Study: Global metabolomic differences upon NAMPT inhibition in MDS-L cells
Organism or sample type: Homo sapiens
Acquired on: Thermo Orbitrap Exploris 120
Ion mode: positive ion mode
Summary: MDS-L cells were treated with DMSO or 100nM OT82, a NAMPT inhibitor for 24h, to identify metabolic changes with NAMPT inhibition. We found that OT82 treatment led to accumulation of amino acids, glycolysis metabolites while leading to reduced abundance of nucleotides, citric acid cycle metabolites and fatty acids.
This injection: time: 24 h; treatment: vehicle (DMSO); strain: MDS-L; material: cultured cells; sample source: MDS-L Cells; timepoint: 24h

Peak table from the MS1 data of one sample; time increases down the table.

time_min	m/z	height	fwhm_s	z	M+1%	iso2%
4.44	84.960	2.8e4	7	-	-	-
4.45	78.500	4.4e4	5	-	-	-
4.46	170.469	4.7e4	8	-	-	-
4.46	115.050	4.0e4	7	-	-	-
4.46	391.284	3.5e4	12	-	-	-
4.46	120.026	3.1e4	2	-	-	-
4.46	172.956	5.1e5	9	-	-	-
4.46	127.039	4.1e5	3	-	-	-
4.46	101.011	6.5e4	2	-	-	-
4.46	132.978	3.6e4	9	-	-	-
4.46	151.937	3.4e4	8	-	-	-
4.46	131.162	3.4e4	4	-	-	-
4.46	156.991	2.3e5	4	-	-	-
4.46	96.515	4.3e4	2	-	-	-
4.46	171.101	2.9e4	3	-	-	-
4.47	167.999	3.0e5	15	-	-	-
4.47	98.016	9.2e4	2	-	-	-
4.47	172.018	3.5e4	19	-	-	-
4.47	117.028	3.0e4	6	-	-	-
4.47	256.263	2.9e4	3	-	-	-
4.47	249.593	2.9e4	2	-	-	-
4.48	140.071	3.0e4	2	-	-	-
4.48	114.972	3.4e5	2	-	-	-
4.49	70.013	3.1e5	6	-	-	-
4.49	98.016	9.0e4	2	-	-	-
4.50	87.506	5.1e4	6	-	-	-
4.50	101.011	7.7e4	5	-	-	-
4.50	200.991	4.9e4	8	-	-	-
4.51	167.977	3.3e4	7	-	-	-
4.51	177.477	3.2e4	2	-	-	-
4.51	99.081	3.1e4	4	-	-	-
4.51	183.102	3.0e4	9	-	-	-
4.51	91.028	1.4e5	30	-	-	-
4.51	345.894	3.2e4	13	-	-	-
4.51	73.065	3.2e4	4	-	-	-
4.51	170.961	4.2e4	9	-	-	-
4.51	94.547	3.0e4	6	-	-	-
4.52	201.008	3.3e4	17	-	-	-
4.52	119.536	3.1e4	8	-	-	-
4.53	200.991	3.8e4	4	-	-	-
